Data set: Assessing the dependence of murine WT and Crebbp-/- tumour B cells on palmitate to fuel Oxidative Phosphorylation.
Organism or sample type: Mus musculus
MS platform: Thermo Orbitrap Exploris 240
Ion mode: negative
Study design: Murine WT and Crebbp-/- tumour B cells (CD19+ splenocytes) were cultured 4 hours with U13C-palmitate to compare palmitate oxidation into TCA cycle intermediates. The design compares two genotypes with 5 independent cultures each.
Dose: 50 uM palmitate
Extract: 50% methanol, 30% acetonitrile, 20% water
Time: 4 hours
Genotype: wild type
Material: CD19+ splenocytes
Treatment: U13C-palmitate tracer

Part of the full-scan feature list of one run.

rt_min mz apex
6.78 311.114 5.2e4
6.78 74.962 5.1e4
6.78 281.972 4.4e4
6.78 239.093 4.3e4
6.78 239.112 3.4e4
6.80 224.013 3.5e5
6.80 169.834 3.5e5
6.80 171.832 1.4e5
6.80 168.836 1.1e5
6.80 135.971 1.0e5
6.80 190.036 5.1e4
6.80 371.136 4.5e4
6.80 182.075 4.2e4
6.81 197.808 6.3e5
6.81 195.811 4.4e5
6.81 199.805 3.0e5
6.81 172.830 9.8e4
6.81 167.053 4.7e4
6.81 174.829 4.5e4
6.83 363.023 1.3e5
6.83 264.005 6.2e4
6.83 435.101 6.2e4
6.84 174.829 4.6e4
6.84 239.030 3.6e4
6.86 392.159 7.3e4
6.86 185.013 3.5e4
6.86 150.112 3.4e4
6.87 203.054 7.6e4
6.89 178.072 3.7e4
6.90 410.042 7.5e4
6.92 378.146 7.3e4
6.92 392.031 4.8e4
6.94 166.050 5.3e4
6.94 80.012 4.7e4
6.94 135.045 4.3e4
6.95 167.058 4.1e5
6.95 470.009 1.1e5
6.95 122.968 6.2e4
6.95 302.055 5.3e4
6.95 133.077 5.0e4
6.95 266.038 4.4e4
6.95 328.155 3.8e4
6.95 225.077 3.8e4
6.95 127.051 3.5e4
6.95 312.972 3.4e4
6.97 111.045 4.3e4
6.97 189.140 4.1e4
6.97 320.896 3.6e4
6.98 167.837 1.9e5
6.98 172.993 5.1e4
7.00 362.026 3.4e4
7.01 343.063 2.1e5
7.01 174.955 1.4e5
7.01 235.954 9.3e4
7.01 411.090 6.1e4
7.01 491.991 6.0e4
7.01 351.177 6.0e4
7.01 166.050 5.7e4
7.03 377.142 5.8e5
7.03 355.098 2.8e5
7.03 250.037 2.0e5
7.03 272.019 1.4e5
7.03 399.124 6.7e4
7.03 167.054 6.6e4
7.03 305.994 5.2e4
7.03 380.186 4.0e4
7.03 112.988 3.7e4
7.03 284.024 3.5e4
7.03 337.898 3.4e4
7.04 168.050 3.5e5
7.04 173.957 1.9e5
7.04 632.256 1.2e5
7.04 290.029 1.2e5
7.04 308.057 1.0e5
7.04 288.058 7.8e4
7.04 366.035 6.5e4
7.04 240.022 5.7e4
7.04 358.880 4.1e4
7.04 268.071 4.1e4
7.04 364.985 3.9e4
7.04 654.238 3.4e4
7.06 395.090 6.5e4
7.06 527.133 6.0e4
7.06 505.151 5.2e4
7.06 328.925 4.5e4
7.08 206.047 5.7e5
7.08 154.947 3.5e5
7.08 421.168 1.5e5
7.08 379.138 6.4e4
7.08 310.902 6.1e4
7.08 95.976 4.7e4
7.08 377.983 4.5e4
7.08 213.113 3.9e4
7.08 569.968 3.6e4
7.09 312.011 1.1e5
7.09 298.914 8.3e4
7.09 130.023 5.0e4
7.09 168.059 4.2e4
7.09 220.936 4.2e4
7.09 241.144 3.4e4
7.11 286.014 4.5e4
7.11 169.051 4.2e4
7.12 194.906 5.9e5
7.12 165.019 5.5e5
7.12 381.203 1.1e5
7.12 165.058 1.0e5
7.12 166.059 5.4e4
7.12 275.054 5.0e4
7.12 339.200 5.0e4
7.12 162.960 4.9e4
7.14 300.130 3.9e4
7.15 329.139 7.3e4
7.17 298.114 5.7e5
7.17 292.016 4.9e5
7.17 195.051 1.6e5
7.17 310.078 1.1e5
7.17 283.030 7.1e4
7.17 307.095 6.5e4
7.17 211.001 5.9e4
7.17 239.115 5.7e4
7.17 369.993 5.2e4
7.17 308.099 5.1e4
7.17 259.091 4.6e4
7.17 293.015 4.6e4
7.17 294.013 4.1e4
7.17 212.093 3.6e4
7.18 444.199 3.3e4
7.20 246.057 4.2e5
7.20 248.054 1.3e5
7.20 224.013 1.1e5
7.20 216.036 5.3e4
7.20 292.891 5.0e4
7.22 129.019 7.1e5
7.22 179.056 1.7e5
7.22 166.059 4.6e4
7.22 166.050 4.5e4
7.23 349.161 2.0e5
7.23 242.052 7.9e4
7.23 601.232 4.2e4
7.23 274.177 4.1e4
7.23 623.214 3.5e4
7.25 215.033 6.8e5
7.25 147.030 5.2e5
7.25 71.014 2.7e5
7.25 217.030 2.3e5
7.25 113.024 1.6e5
7.25 195.906 1.1e5
7.25 390.144 1.0e5
7.25 361.007 9.1e4
7.25 417.188 3.4e4
7.25 78.959 3.4e4
7.25 260.058 3.4e4
7.26 191.020 7.3e5
7.26 248.058 5.8e4
7.26 383.047 3.5e4
7.28 313.931 5.6e4
7.28 172.000 4.2e4
7.29 254.015 1.9e5
7.29 136.991 7.2e4
7.29 353.043 6.8e4
7.29 229.972 4.8e4
7.29 568.165 4.7e4
7.29 524.139 3.4e4
7.31 313.051 3.9e5
7.31 572.080 3.7e5
7.31 375.950 3.6e5
7.31 546.183 1.5e5
7.31 106.041 9.4e4
7.31 693.180 7.3e4
7.31 124.004 6.8e4
7.31 364.092 4.7e4
7.31 460.048 4.2e4
7.31 236.005 4.1e4
7.31 285.536 4.0e4
7.32 126.003 5.4e5
7.32 482.092 2.9e5
7.32 298.972 1.3e5
7.32 299.969 1.2e5
7.32 671.198 1.0e5
7.32 310.997 8.0e4
7.32 191.035 7.9e4
7.32 629.089 6.5e4
7.32 818.195 4.1e4
7.32 697.095 3.8e4
7.34 175.025 6.6e5
7.34 186.104 4.5e5
7.34 116.929 3.2e5
7.34 607.107 2.0e5
7.34 460.110 1.9e5
7.34 418.000 1.4e5
7.34 732.122 1.3e5
7.34 479.924 9.5e4
7.34 419.957 9.0e4
7.34 857.137 8.9e4
7.34 796.212 7.9e4
7.34 506.218 7.6e4
7.34 396.006 4.5e4
7.34 564.997 4.1e4
7.34 754.104 4.1e4
7.34 403.556 3.9e4
7.35 585.125 4.9e5
7.35 401.946 2.1e5
7.35 124.004 1.3e5
7.35 411.984 7.9e4
7.35 400.950 6.4e4
7.35 668.030 6.4e4
7.35 408.044 6.3e4
7.35 147.045 3.8e4
7.37 521.033 4.9e5
7.37 710.139 2.9e5
7.37 523.029 9.0e4
7.37 793.045 5.3e4
7.37 317.038 5.1e4
7.37 323.969 3.4e4
7.37 227.129 3.4e4
7.39 646.048 3.1e5
7.39 272.883 1.6e5
7.39 453.927 6.6e4
7.39 341.979 6.0e4
7.39 223.933 5.2e4
7.40 98.025 4.2e5
7.40 771.063 2.6e5
7.40 896.078 1.2e5
7.40 250.021 8.7e4
7.40 648.043 7.2e4
7.40 254.034 4.6e4
7.40 435.929 4.4e4
7.42 79.957 3.4e5
7.42 125.007 2.3e5
7.42 811.588 1.7e5
7.42 854.625 1.1e5
7.42 165.058 9.1e4
7.42 855.126 5.2e4
7.42 823.578 5.0e4
7.42 83.232 4.0e4
7.43 374.037 1.3e5
7.43 874.597 1.1e5
7.43 885.087 9.3e4
7.43 792.118 7.5e4
7.43 250.021 6.6e4
7.43 822.579 4.7e4
7.43 647.051 4.4e4
7.43 753.073 3.5e4
7.45 96.970 6.2e5
7.45 316.034 4.4e5
7.45 130.051 3.9e5
7.45 835.154 2.4e5
7.45 124.011 1.5e5
7.45 249.014 4.0e4
7.45 536.997 3.8e4
7.45 865.616 3.7e4
7.46 300.039 2.9e5
7.46 125.004 1.0e5
7.46 298.024 7.7e4
7.46 305.074 4.8e4
7.46 522.037 4.7e4
7.48 318.096 1.5e5
7.48 329.124 8.9e4
7.48 195.997 3.8e4
7.49 174.017 2.3e5
7.49 171.006 1.0e5
7.49 272.007 6.8e4
7.49 207.990 4.2e4
7.51 304.071 4.9e5
7.51 106.041 1.9e5
7.51 543.015 1.0e5
7.51 286.978 9.8e4
7.51 396.018 9.2e4
7.51 381.110 9.2e4
7.51 587.119 7.5e4
7.51 83.025 5.9e4
7.51 97.041 5.1e4
7.51 402.946 4.2e4
7.52 607.107 1.8e5
7.52 273.000 1.6e5
7.52 486.022 7.0e4
7.52 796.213 5.4e4
7.52 754.104 4.1e4
7.52 431.091 3.5e4
7.54 89.024 4.8e5
7.54 482.092 2.8e5
7.54 310.997 1.0e5
7.54 671.198 8.5e4
7.54 304.980 6.7e4
7.54 505.106 3.4e4
7.56 88.040 2.8e5
7.56 337.091 1.5e5
7.56 418.001 1.4e5
7.56 629.089 6.2e4
7.56 130.062 6.2e4
7.56 206.010 4.5e4
7.56 154.051 3.6e4
7.56 457.993 3.5e4
7.57 164.000 1.6e5
7.57 693.180 6.8e4
7.57 818.195 3.6e4
7.59 277.059 6.7e4
7.59 460.048 4.2e4
7.59 223.025 3.3e4
7.60 135.093 6.7e5
7.60 375.950 3.0e5
7.60 546.183 1.3e5
7.60 341.150 6.3e4
7.60 197.975 5.7e4
7.60 568.165 5.2e4
7.60 376.968 4.0e4
7.62 313.051 3.9e5
7.62 229.972 6.3e4
7.62 349.161 4.3e4
7.62 166.059 3.5e4
7.62 453.927 3.3e4
7.63 186.104 4.1e5
7.63 353.043 8.5e4
7.63 167.054 4.7e4
7.63 166.051 4.2e4
7.63 524.139 3.7e4
7.65 118.051 9.7e4
7.66 269.964 5.7e4
7.66 305.994 4.6e4
7.66 410.042 3.6e4
7.68 250.037 1.3e5
7.68 290.029 8.4e4
7.68 240.022 4.4e4
7.68 286.912 4.1e4
7.68 255.009 3.6e4
7.70 206.047 3.9e5
7.70 377.142 2.8e5
7.70 208.935 1.2e5
7.70 355.098 1.1e5
7.70 343.063 1.1e5
7.70 122.968 5.7e4
7.70 319.100 5.5e4
7.70 406.902 4.8e4
7.70 297.056 4.2e4
7.70 268.071 3.6e4
7.71 145.062 6.4e5
7.71 173.957 2.0e5
7.71 174.955 1.3e5
7.71 281.978 1.3e5
7.71 272.019 8.3e4
7.71 108.013 8.0e4
7.71 312.011 7.9e4
7.71 421.168 7.2e4
7.71 310.902 5.6e4
7.71 233.924 4.2e4
7.71 162.960 4.2e4
7.71 632.256 3.5e4
7.71 188.939 3.4e4
7.73 232.925 3.4e5
7.73 154.947 3.2e5
7.73 276.932 1.1e5
7.73 165.058 1.0e5
7.73 94.980 9.4e4
7.73 470.009 5.9e4
7.73 313.931 5.8e4
7.73 298.914 5.8e4
7.73 210.932 5.3e4
7.73 194.940 4.4e4
7.73 292.016 4.1e4
7.73 288.058 4.1e4
7.73 155.947 3.7e4
7.73 292.892 3.6e4
7.73 156.943 3.5e4
7.73 399.124 3.4e4
7.74 336.898 7.7e4
7.74 258.921 7.2e4
7.74 220.936 4.2e4
7.74 174.947 3.6e4
7.76 273.008 5.8e4
7.76 276.064 4.1e4
7.76 239.112 3.4e4
7.77 168.050 2.3e5
7.77 292.059 1.8e5
7.77 325.125 5.9e4
7.77 229.044 5.3e4
7.77 224.028 4.3e4
7.77 241.012 4.2e4
7.77 444.199 4.0e4
7.79 334.105 3.7e5
7.79 567.238 1.3e5
7.79 201.019 9.4e4
7.79 664.118 7.0e4
7.79 503.146 5.7e4
7.79 265.021 5.3e4
7.79 589.220 4.8e4
7.79 329.078 4.8e4
7.79 145.065 3.6e4
7.81 356.150 7.3e5
7.81 167.044 6.8e5
7.81 313.113 6.5e5
7.81 207.036 1.8e5
7.81 524.201 1.4e5
7.81 397.004 1.3e5
7.81 320.026 1.2e5
7.81 166.057 7.1e4
7.81 154.062 6.9e4
7.81 481.164 5.9e4
7.81 183.018 5.0e4
7.81 345.023 4.8e4
7.81 357.077 4.3e4
